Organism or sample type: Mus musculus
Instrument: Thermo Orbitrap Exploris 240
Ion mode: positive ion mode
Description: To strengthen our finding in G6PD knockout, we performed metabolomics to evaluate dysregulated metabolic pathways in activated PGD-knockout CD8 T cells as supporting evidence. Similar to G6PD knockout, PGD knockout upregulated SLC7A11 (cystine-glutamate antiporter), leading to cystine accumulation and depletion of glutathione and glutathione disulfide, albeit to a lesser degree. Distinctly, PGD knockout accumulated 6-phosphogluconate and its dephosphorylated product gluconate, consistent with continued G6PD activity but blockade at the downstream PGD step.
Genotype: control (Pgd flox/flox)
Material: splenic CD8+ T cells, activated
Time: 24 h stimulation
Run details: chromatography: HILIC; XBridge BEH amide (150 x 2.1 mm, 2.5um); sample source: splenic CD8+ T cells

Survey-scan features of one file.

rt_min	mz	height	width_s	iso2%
14.90	174.896	1.1e6	34	-
14.93	232.842	1.8e6	26	28
14.93	212.852	1.3e6	18	-
14.95	136.940	8.2e6	30	-
14.95	314.787	1.4e6	26	37
14.97	178.873	4.1e6	25	7
14.99	277.105	4.3e6	40	7
14.99	365.157	7.4e5	41	-
15.02	321.131	2.0e6	40	-
15.03	138.938	1.3e6	23	-
15.07	144.927	8.4e5	3	-
15.09	216.868	1.5e6	9	-
15.09	298.814	1.1e6	8	27
15.13	160.901	1.1e7	10	16
15.13	282.840	1.4e6	8	20
15.14	144.927	9.2e6	4	-
15.14	128.953	2.7e6	3	-
15.14	218.943	2.7e6	12	14
15.14	200.894	1.8e6	9	-
15.18	266.866	2.0e6	8	12
15.18	300.946	1.2e6	10	12
15.18	258.936	8.1e5	9	10
15.18	306.858	7.8e5	7	-
15.18	180.904	7.3e5	11	-
15.21	144.927	1.2e7	7	7
15.21	184.920	2.2e6	11	-
15.23	250.892	3.3e6	11	5
15.23	290.884	1.4e6	9	-
15.23	356.856	8.2e5	9	6
15.26	332.895	1.1e6	11	6
15.28	202.969	4.9e6	19	5
15.28	242.962	3.5e6	16	6
15.28	266.923	2.3e6	13	5
15.28	340.882	1.1e6	14	-
15.28	348.926	1.0e6	13	-
15.28	120.966	9.9e5	19	-
15.28	414.898	9.4e5	13	-
15.29	284.973	7.6e6	21	6
15.31	168.946	3.5e6	18	-
15.31	308.934	2.7e6	17	6
15.31	274.910	2.6e6	16	-
15.33	390.937	1.7e6	17	-
15.34	366.976	2.5e6	20	-
15.34	318.900	1.4e6	16	-
15.34	472.940	8.8e5	20	-
15.37	144.985	3.3e6	7	-
15.40	128.954	4.7e7	10	-
15.40	144.928	4.2e6	8	-
15.40	448.979	1.6e6	25	-
15.52	128.954	4.8e7	11	-
15.52	157.084	7.3e6	37	-
15.54	376.942	2.8e6	32	-
15.55	186.995	1.1e8	15	-
15.59	268.989	1.4e6	14	-
15.60	542.928	7.5e5	30	-
15.65	414.956	3.4e6	32	-
15.65	293.963	2.0e6	28	-
15.65	435.010	1.1e6	23	-
15.65	254.983	9.4e5	26	-
15.65	668.895	9.0e5	27	-
15.66	578.962	2.5e6	25	-
15.66	269.010	1.3e6	10	-
15.68	704.955	1.3e6	23	-
15.69	516.012	4.1e6	20	-
15.69	540.949	2.7e6	26	-
15.69	415.965	1.8e6	20	-
15.69	269.995	1.2e6	27	-
15.69	786.958	8.3e5	21	-
15.69	645.434	7.5e5	21	-
15.69	522.430	7.2e5	23	-
15.71	292.960	3.9e7	28	-
15.71	144.985	5.3e6	26	-
15.71	521.929	3.1e6	23	-
15.71	516.987	2.3e6	24	-
15.71	375.966	2.2e6	27	-
15.71	457.970	2.1e6	25	-
15.71	271.003	2.1e6	25	-
15.71	458.946	2.0e6	28	-
15.71	227.991	1.5e6	31	-
15.71	268.989	1.4e6	21	-
15.71	574.911	1.4e6	25	-
15.71	186.990	1.1e6	21	-
15.71	660.965	1.0e6	24	-
15.71	518.967	9.3e5	28	-
15.71	646.913	9.0e5	27	-
15.71	686.436	8.8e5	18	-
15.71	351.997	8.7e5	26	-
15.71	832.901	7.9e5	23	-
15.71	715.457	7.5e5	16	-
15.71	624.931	7.4e5	28	-
15.72	480.928	6.8e6	28	-
15.72	468.947	5.0e6	22	-
15.72	496.959	4.3e6	28	-
15.72	726.937	3.7e6	21	-
15.72	622.952	2.3e6	24	-
15.72	714.956	1.8e6	17	-
15.72	439.926	1.7e6	25	-
15.72	539.470	1.6e6	19	-
15.72	615.913	1.4e6	23	-
15.72	767.939	1.4e6	18	-
